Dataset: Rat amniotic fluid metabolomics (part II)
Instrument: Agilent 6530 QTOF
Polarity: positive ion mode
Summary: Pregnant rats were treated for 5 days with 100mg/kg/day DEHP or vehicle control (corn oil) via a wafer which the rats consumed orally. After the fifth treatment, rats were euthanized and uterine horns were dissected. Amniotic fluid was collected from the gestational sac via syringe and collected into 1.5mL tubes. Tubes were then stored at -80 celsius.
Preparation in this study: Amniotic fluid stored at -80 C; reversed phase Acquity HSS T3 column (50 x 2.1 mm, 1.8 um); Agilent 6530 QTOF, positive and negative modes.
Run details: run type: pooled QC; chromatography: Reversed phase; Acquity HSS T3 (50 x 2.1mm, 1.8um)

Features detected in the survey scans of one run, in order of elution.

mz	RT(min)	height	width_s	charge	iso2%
161.971	24.44	2.1e3	11	-	-
814.568	24.45	2.5e3	2	-	-
402.747	24.46	8.8e3	4	2	-
766.542	24.46	7.4e3	6	1	-
788.528	24.46	3.7e3	5	-	-
100.962	24.46	2.4e3	23	-	-
826.612	24.46	3.8e3	4	-	-
892.532	24.46	2.8e3	6	1	31
899.553	24.46	2.7e3	4	-	-
910.504	24.46	2.1e3	11	-	-
898.554	24.47	5.1e3	5	1	-
888.525	24.47	4.5e3	6	1	52
504.346	24.47	4.0e3	8	-	-
869.710	24.47	3.4e3	15	1	-
432.754	24.47	2.4e3	6	-	-
488.751	24.47	2.2e3	5	2	-
692.563	24.47	2.1e3	6	-	-
714.545	24.48	3.3e3	6	1	35
392.762	24.49	3.3e3	6	-	-
831.060	24.49	2.1e3	4	-	-
395.228	24.49	1.9e3	11	-	-
768.553	24.50	8.3e3	11	1	-
746.569	24.50	5.0e3	5	1	-
739.580	24.50	3.4e3	15	1	-
966.724	24.50	3.0e3	15	-	-
485.361	24.50	2.1e3	8	-	-
229.942	24.50	2.0e3	4	-	-
868.708	24.51	9.2e3	14	-	-
445.366	24.51	3.7e3	6	-	-
912.733	24.51	2.2e3	11	-	-
881.744	24.51	6.0e3	6	1	-
742.555	24.51	2.3e3	4	-	-
770.516	24.52	1.1e4	5	1	21
127.965	24.52	8.1e3	4	-	-
497.397	24.52	5.4e3	4	1	-
515.373	24.52	3.1e3	5	1	-
127.956	24.54	7.7e3	16	-	-
965.721	24.55	4.0e3	15	-	-
586.516	24.55	2.9e3	5	-	-
128.980	24.55	2.3e3	17	-	-
309.209	24.55	1.9e3	16	-	-
214.981	24.56	2.1e3	8	-	-
916.708	24.56	4.6e3	16	-	-
812.555	24.56	4.1e3	8	1	-
941.720	24.57	7.3e3	14	-	-
811.563	24.58	3.8e3	6	-	-
698.590	24.58	2.2e3	5	-	-
842.558	24.58	2.0e3	4	-	-
915.704	24.59	7.0e3	16	-	-
821.575	24.59	6.2e3	4	-	-
909.716	24.59	5.3e3	15	1	-
874.553	24.59	4.7e3	9	1	-
751.080	24.59	4.5e3	3	-	-
427.256	24.59	4.5e3	4	2	-
747.042	24.59	4.2e3	4	1	-
777.063	24.59	3.9e3	5	2	-
422.244	24.59	3.8e3	3	-	-
868.539	24.59	3.3e3	7	-	-
789.063	24.59	3.3e3	6	-	-
822.564	24.59	3.3e3	4	-	-
803.558	24.59	2.9e3	4	2	-
394.254	24.59	2.8e3	4	2	-
826.599	24.59	2.7e3	2	-	-
414.774	24.59	2.6e3	6	-	-
721.586	24.59	2.1e3	6	-	-
747.529	24.60	9.7e3	3	-	-
752.594	24.60	7.6e3	4	-	-
942.724	24.60	5.0e3	13	1	-
774.031	24.60	4.1e3	6	-	-
864.526	24.60	4.0e3	9	1	-
378.765	24.60	4.0e3	5	2	-
877.725	24.60	3.8e3	12	1	55
751.570	24.60	3.1e3	3	-	-
467.205	24.60	3.1e3	5	-	-
721.576	24.60	3.0e3	5	-	-
883.763	24.60	2.5e3	5	1	-
785.036	24.60	2.3e3	8	-	-
828.556	24.60	2.3e3	5	-	-
343.196	24.60	2.2e3	4	-	-
727.554	24.60	2.0e3	5	-	-
402.761	24.61	9.5e3	3	1	-
718.574	24.61	7.4e3	5	1	17
881.751	24.61	5.6e3	6	-	-
773.541	24.61	4.7e3	13	-	-
927.739	24.61	4.4e3	15	1	53
827.682	24.61	4.0e3	3	-	-
360.323	24.61	3.7e3	7	1	-
853.718	24.61	3.6e3	15	1	-
816.056	24.61	2.7e3	4	1	-
436.776	24.61	2.5e3	7	2	-
828.705	24.61	2.4e3	7	-	-
779.561	24.61	2.2e3	7	-	-
823.541	24.61	2.0e3	5	-	-
953.752	24.61	1.9e3	13	1	62
834.594	24.61	4.6e3	12	1	-
407.324	24.61	3.8e3	3	1	-
786.031	24.61	3.8e3	5	1	-
795.566	24.61	2.9e3	13	-	-
905.732	24.61	2.6e3	13	-	-
477.393	24.61	2.3e3	2	-	-
790.056	24.61	2.2e3	5	-	-
892.534	24.61	2.0e3	6	-	-
857.578	24.62	3.5e3	9	-	-
798.544	24.62	3.0e3	4	2	-
417.768	24.62	2.9e3	3	-	-
856.580	24.63	5.7e3	12	1	-
423.292	24.64	3.5e3	6	-	-
820.560	24.64	2.7e3	4	1	-
778.552	24.64	2.1e3	9	2	-
815.561	24.65	1.0e4	6	-	-
829.618	24.65	9.2e3	5	-	-
406.750	24.65	7.4e3	5	2	-
793.583	24.65	4.2e3	10	-	-
819.027	24.65	2.3e3	5	-	-
813.522	24.66	2.7e3	5	-	-
591.264	24.66	4.9e3	6	1	-
826.510	24.66	4.2e3	3	-	-
783.036	24.66	2.7e3	7	1	-
446.728	24.66	2.3e3	7	2	-
395.749	24.67	8.9e3	6	2	-
754.043	24.67	8.6e3	4	1	-
762.531	24.67	5.8e3	4	1	-
451.741	24.67	4.6e3	6	-	-
396.748	24.67	4.5e3	6	1	-
577.285	24.67	3.0e3	5	1	-
764.034	24.67	2.5e3	4	-	-
416.270	24.67	2.2e3	9	2	-
815.543	24.68	8.7e3	3	-	-
836.501	24.68	6.6e3	5	1	-
826.503	24.68	4.3e3	4	1	55
788.037	24.68	3.5e3	5	-	-
354.195	24.68	3.4e3	5	1	45
438.743	24.68	3.3e3	5	2	-
839.509	24.68	2.4e3	3	-	-
886.507	24.68	2.4e3	5	-	-
397.244	24.69	2.4e3	6	2	-
794.567	24.71	4.5e3	13	-	-
910.492	24.71	2.3e3	10	-	-
615.141	24.71	2.0e3	4	-	-
782.058	24.71	2.4e3	7	-	-
561.443	24.72	1.9e3	7	-	-
807.573	24.73	1.1e4	4	1	-
916.704	24.73	4.0e3	7	-	-
229.943	24.73	1.9e3	10	-	-
394.749	24.74	1.0e4	5	2	-
815.563	24.74	5.9e3	4	-	-
916.711	24.74	3.6e3	4	-	-
412.768	24.74	3.0e3	6	-	-
415.772	24.74	2.9e3	13	-	-
943.732	24.74	2.6e3	5	-	-
360.324	24.74	2.2e3	5	-	-
305.018	24.74	2.1e3	16	-	-
865.683	24.74	1.9e3	7	-	-
893.720	24.75	1.0e4	5	1	-
214.985	24.75	2.3e3	43	-	-
158.997	24.75	2.2e3	10	-	-
882.746	24.75	1.9e3	7	1	-
403.771	24.76	8.9e3	5	2	-
911.730	24.76	3.6e3	8	-	-
483.378	24.76	2.3e3	5	-	-
858.558	24.76	2.1e3	5	1	-
429.369	24.76	2.0e3	3	-	-
413.261	24.76	1.9e3	5	-	-
117.955	24.76	2.0e3	20	-	-
766.569	24.77	6.8e3	9	-	-
770.058	24.77	2.8e3	4	1	-
378.752	24.77	2.5e3	5	-	-
718.547	24.78	2.8e3	5	1	-
798.540	24.79	2.9e3	6	1	64
398.287	24.79	2.2e3	5	-	-
866.517	24.79	1.9e3	11	-	-
391.777	24.80	3.5e3	7	1	-
407.758	24.80	2.5e3	8	-	-
902.512	24.80	2.0e3	6	-	-
339.185	24.81	7.3e3	6	1	47
408.757	24.81	5.8e3	6	2	-
852.520	24.81	4.9e3	7	-	-
834.536	24.81	4.3e3	2	-	-
808.558	24.81	4.0e3	2	-	-
912.521	24.81	3.1e3	7	1	37
744.590	24.81	3.0e3	8	1	-
836.517	24.81	2.8e3	5	1	-
845.037	24.81	2.7e3	5	-	-
788.544	24.81	9.4e3	5	2	-
862.509	24.81	7.4e3	6	1	65
464.750	24.81	6.8e3	7	2	-
813.551	24.81	6.2e3	4	2	-
451.749	24.81	5.2e3	7	2	-
854.487	24.81	3.6e3	7	1	-
452.247	24.81	3.4e3	4	-	-
801.550	24.81	2.5e3	6	-	-
809.046	24.81	2.5e3	5	2	-
804.559	24.81	2.4e3	15	2	-
847.544	24.81	2.4e3	6	2	-
592.265	24.81	2.1e3	6	-	-
839.533	24.81	2.0e3	4	2	-
127.965	24.82	6.5e3	2	-	-
763.588	24.82	4.1e3	7	-	-
465.248	24.82	3.4e3	8	2	-
401.768	24.82	3.1e3	6	2	-
853.503	24.82	2.8e3	5	-	-
548.025	24.82	1.9e3	5	3	-
842.527	24.83	7.2e3	8	1	-
862.514	24.83	7.0e3	7	1	69
459.735	24.83	2.6e3	8	2	-
808.070	24.84	1.9e3	8	-	-
386.779	24.86	4.2e3	6	2	-
735.596	24.86	2.1e3	3	-	-
756.581	24.86	9.0e3	4	-	-
936.507	24.86	2.5e3	12	1	-
799.573	24.86	2.1e3	5	2	-
733.621	24.87	8.8e3	5	-	-
386.288	24.87	7.7e3	5	-	-
415.762	24.87	2.5e3	4	2	-
912.735	24.87	2.5e3	10	-	-
127.956	24.88	7.3e3	4	-	-
792.564	24.88	4.0e3	7	1	-
805.610	24.88	4.0e3	4	-	-
806.596	24.88	3.1e3	4	-	-
411.295	24.88	2.6e3	5	-	-
416.780	24.89	9.6e3	5	2	-
855.634	24.89	5.4e3	6	-	-
924.571	24.89	3.1e3	5	1	-
436.303	24.89	3.0e3	5	-	-
425.765	24.89	2.3e3	4	2	-
819.579	24.90	3.3e3	7	2	-
587.465	24.90	2.4e3	6	1	-
817.066	24.90	2.2e3	4	-	-
750.544	24.91	3.5e3	4	1	39
394.749	24.91	2.9e3	5	-	-
918.546	24.91	2.0e3	3	-	-
272.944	24.91	1.9e3	6	-	-
915.701	24.91	5.0e3	8	1	-
117.959	24.91	1.9e3	7	-	-
185.109	24.92	4.2e3	18	-	-
637.483	24.92	3.2e3	5	-	-
935.728	24.92	2.5e3	7	-	-
913.703	24.92	1.9e3	7	-	-
927.737	24.92	1.9e3	8	1	61
685.553	24.93	7.4e3	7	1	-
941.720	24.93	6.5e3	8	1	-
144.977	24.93	4.2e3	35	-	-
933.714	24.93	3.9e3	8	1	-
965.719	24.93	3.5e3	8	1	-
744.561	24.93	3.0e3	6	-	-
391.760	24.93	2.7e3	5	-	-
827.707	24.93	2.1e3	6	-	-
360.323	24.93	2.0e3	7	-	-
128.979	24.93	1.9e3	13	-	-
127.963	24.95	7.4e3	5	-	-
792.574	24.95	4.4e3	5	1	-
866.535	24.95	2.9e3	5	-	-
182.969	24.96	3.3e3	4	-	-
504.344	24.96	2.7e3	5	1	-
770.577	24.96	3.3e3	10	-	-
383.366	24.96	2.4e3	5	-	-
504.349	24.96	2.2e3	6	-	-
806.548	24.96	2.2e3	5	-	-
404.767	24.96	2.0e3	5	-	-
403.755	24.97	1.1e4	5	2	-
790.539	24.97	8.8e3	4	1	-
891.542	24.97	5.7e3	9	1	-
809.052	24.98	5.1e3	6	-	-
848.556	24.99	2.4e3	7	1	-
895.044	24.99	2.3e3	9	-	-
484.743	24.99	2.1e3	7	2	-
894.551	25.00	9.7e3	6	1	21
838.559	25.00	6.2e3	4	2	-
912.527	25.00	5.9e3	7	1	63
619.295	25.00	4.8e3	9	1	19
864.066	25.00	4.2e3	4	2	-
476.757	25.00	3.8e3	5	2	-
884.534	25.00	3.6e3	6	1	69
859.046	25.00	2.0e3	4	-	-
890.539	25.01	1.1e4	8	-	-
433.764	25.01	6.6e3	6	2	-
361.168	25.01	5.9e3	6	1	47
489.757	25.01	4.9e3	7	2	-
740.560	25.01	3.9e3	7	-	-
884.525	25.01	3.7e3	5	1	-
913.526	25.01	3.6e3	6	-	-
902.536	25.01	3.5e3	7	-	-
718.576	25.01	3.1e3	5	1	-
893.543	25.01	2.8e3	4	-	-
836.595	25.01	2.6e3	4	-	-
426.775	25.01	2.5e3	7	2	-
859.572	25.01	2.2e3	4	-	-
900.570	25.01	1.1e4	7	1	-
904.502	25.02	2.5e3	6	-	-
391.755	25.03	2.3e3	5	-	-
820.582	25.04	8.3e3	7	2	-
817.576	25.04	7.3e3	7	2	-
778.614	25.04	6.4e3	5	1	-
826.559	25.04	3.7e3	8	2	-
605.316	25.05	2.5e3	9	-	-
158.995	25.05	2.0e3	5	-	-
852.067	25.05	2.0e3	9	-	-
870.553	25.06	6.5e3	6	1	27
888.529	25.06	4.3e3	7	1	-
880.509	25.06	1.9e3	6	-	-
588.533	25.06	5.1e3	5	1	-
805.573	25.06	4.9e3	5	2	-
878.541	25.06	3.1e3	6	-	-
814.564	25.06	2.8e3	4	2	-
422.764	25.06	2.7e3	6	-	-
809.079	25.07	1.1e4	4	-	-
876.570	25.07	9.7e3	6	1	-
866.543	25.07	9.6e3	6	1	47
831.634	25.07	5.5e3	6	-	-
337.170	25.07	4.5e3	5	-	-
421.765	25.07	4.0e3	6	2	-
860.547	25.07	2.9e3	5	1	-
464.758	25.07	2.7e3	7	-	-
339.169	25.07	2.3e3	7	-	-
962.518	25.08	2.5e3	6	1	-
464.754	25.08	2.3e3	6	-	-
477.758	25.09	3.4e3	7	2	-
424.304	25.10	3.4e3	8	-	-
858.598	25.11	7.2e3	7	1	-
915.709	25.11	3.5e3	13	-	-
161.972	25.11	2.3e3	48	-	-
836.615	25.13	4.4e3	8	1	27
437.784	25.13	3.2e3	9	2	-
637.481	25.14	2.9e3	5	1	-
702.544	25.15	6.0e3	5	1	-
370.750	25.15	5.8e3	6	2	-
892.707	25.15	3.9e3	16	-	-
804.619	25.15	3.3e3	5	-	-
724.525	25.15	3.1e3	7	1	-
64.016	25.15	2.9e3	63	-	-
689.525	25.15	2.8e3	4	-	-
916.736	25.15	2.2e3	4	-	-
725.542	25.15	2.0e3	9	1	-
379.772	25.16	7.6e3	6	2	-
752.560	25.16	6.1e3	5	1	18
766.585	25.16	3.3e3	9	1	-
689.536	25.16	2.4e3	5	-	-
720.591	25.16	1.1e4	6	1	16
127.956	25.16	7.7e3	13	-	-
395.758	25.16	5.9e3	5	2	-
429.373	25.16	5.3e3	7	1	-
185.108	25.16	4.5e3	6	-	-
539.409	25.16	2.8e3	8	1	-
229.944	25.16	2.5e3	31	-	-
796.588	25.16	2.4e3	8	-	-
936.735	25.17	3.2e3	32	-	-
855.732	25.17	1.9e3	9	-	-
911.730	25.19	2.7e3	17	1	-
965.723	25.19	2.7e3	28	-	-
158.998	25.19	2.2e3	13	-	-
178.949	25.19	1.9e3	14	-	-
891.705	25.20	6.3e3	16	-	-
967.735	25.20	2.7e3	37	1	-
304.948	25.21	2.1e3	9	-	-
290.932	25.21	2.0e3	10	-	-
765.601	25.22	2.7e3	12	-	-
916.770	25.23	2.2e3	10	-	-
798.551	25.24	5.2e3	5	1	-
185.110	25.25	4.8e3	54	-	-
295.193	25.25	2.0e3	17	-	-
128.983	25.26	2.4e3	3	-	-
563.467	25.26	7.3e3	5	1	-
935.730	25.26	4.5e3	31	-	-
92.967	25.26	2.6e3	65	-	-
214.984	25.26	2.2e3	24	-	-
713.581	25.27	2.9e3	11	-	-
305.017	25.27	2.3e3	10	-	-
881.747	25.28	2.7e3	59	-	-
903.740	25.29	2.2e3	16	-	-
905.739	25.29	2.1e3	7	-	-
397.383	25.30	4.8e3	5	1	-
687.561	25.30	4.4e3	4	-	-
827.706	25.30	2.4e3	34	-	-
853.727	25.31	2.3e3	32	1	-
383.757	25.31	2.2e3	12	-	-
401.767	25.31	3.8e3	5	2	-
728.562	25.31	2.9e3	6	1	-
826.548	25.31	2.2e3	6	-	-
402.769	25.31	2.1e3	5	-	-
812.617	25.33	9.0e3	8	1	23
778.574	25.33	3.1e3	21	-	-
818.605	25.33	2.9e3	5	1	-
816.580	25.33	2.6e3	6	-	-
408.767	25.33	2.3e3	4	-	-
437.790	25.33	1.9e3	6	-	-
774.545	25.34	4.7e3	5	-	-
858.606	25.34	4.5e3	6	1	22
775.561	25.34	2.9e3	3	-	-
796.609	25.34	2.4e3	9	1	-
817.605	25.34	1.9e3	8	-	-
399.296	25.35	8.3e3	7	2	-
395.757	25.35	8.2e3	6	2	-
752.559	25.36	1.1e4	5	1	19
713.569	25.36	2.3e3	3	-	-
590.546	25.36	2.0e3	4	-	-
830.648	25.36	9.5e3	5	1	-
790.405	25.36	3.7e3	6	1	-
747.407	25.37	3.8e3	5	-	-
755.351	25.37	2.8e3	5	1	74
305.020	25.37	2.1e3	8	-	-
